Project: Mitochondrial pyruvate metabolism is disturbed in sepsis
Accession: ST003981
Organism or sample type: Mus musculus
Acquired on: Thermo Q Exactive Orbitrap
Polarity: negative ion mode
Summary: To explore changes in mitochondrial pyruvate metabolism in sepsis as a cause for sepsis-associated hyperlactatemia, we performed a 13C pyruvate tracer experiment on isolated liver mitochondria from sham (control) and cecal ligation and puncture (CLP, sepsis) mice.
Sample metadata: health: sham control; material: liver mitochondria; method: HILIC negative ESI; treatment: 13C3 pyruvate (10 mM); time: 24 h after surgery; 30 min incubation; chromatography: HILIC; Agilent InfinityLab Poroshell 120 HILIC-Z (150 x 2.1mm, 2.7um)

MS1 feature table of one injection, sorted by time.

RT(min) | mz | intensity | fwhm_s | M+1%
1.64 | 431.138 | 1.0e6 | 9 | -
1.64 | 384.113 | 9.2e5 | 8 | -
1.64 | 339.091 | 7.6e5 | 5 | -
1.64 | 433.136 | 5.7e5 | 8 | -
1.64 | 416.138 | 5.3e5 | 8 | -
1.65 | 487.177 | 3.5e6 | 10 | 16
1.65 | 447.153 | 9.7e5 | 10 | -
1.65 | 556.165 | 9.6e5 | 7 | -
1.65 | 119.034 | 8.4e5 | 3 | -
1.65 | 415.108 | 5.3e5 | 12 | -
1.66 | 466.122 | 2.0e6 | 6 | 19
1.66 | 100.284 | 1.0e6 | 10 | -
1.66 | 89.023 | 1.0e6 | 3 | -
1.67 | 401.114 | 5.6e6 | 7 | -
1.67 | 461.168 | 1.1e6 | 11 | -
1.67 | 75.009 | 7.3e5 | 3 | -
1.67 | 85.279 | 5.5e5 | 15 | -
1.68 | 446.150 | 5.2e6 | 11 | -
1.68 | 341.092 | 1.6e6 | 2 | 23
1.68 | 401.338 | 5.0e5 | 11 | -
1.68 | 113.930 | 4.7e5 | 7 | -
1.69 | 101.024 | 2.9e6 | 4 | -
1.69 | 550.199 | 2.2e6 | 10 | -
1.69 | 113.024 | 2.1e6 | 6 | -
1.69 | 119.035 | 1.5e6 | 4 | -
1.69 | 159.030 | 1.4e6 | 7 | -
1.69 | 473.161 | 1.0e6 | 15 | -
1.69 | 141.019 | 8.3e5 | 5 | -
1.69 | 73.029 | 5.7e5 | 8 | -
1.69 | 130.944 | 5.3e5 | 3 | -
1.69 | 87.045 | 2.5e6 | 9 | -
1.69 | 379.080 | 1.1e6 | 21 | -
1.69 | 79.957 | 8.0e5 | 4 | -
1.69 | 683.273 | 6.5e5 | 11 | -
1.69 | 71.013 | 5.3e5 | 5 | -
1.70 | 341.092 | 1.5e6 | 3 | -
1.70 | 458.186 | 7.8e5 | 15 | -
1.70 | 460.046 | 6.2e5 | 10 | -
1.70 | 99.146 | 5.8e5 | 5 | -
1.71 | 208.059 | 3.1e6 | 3 | -
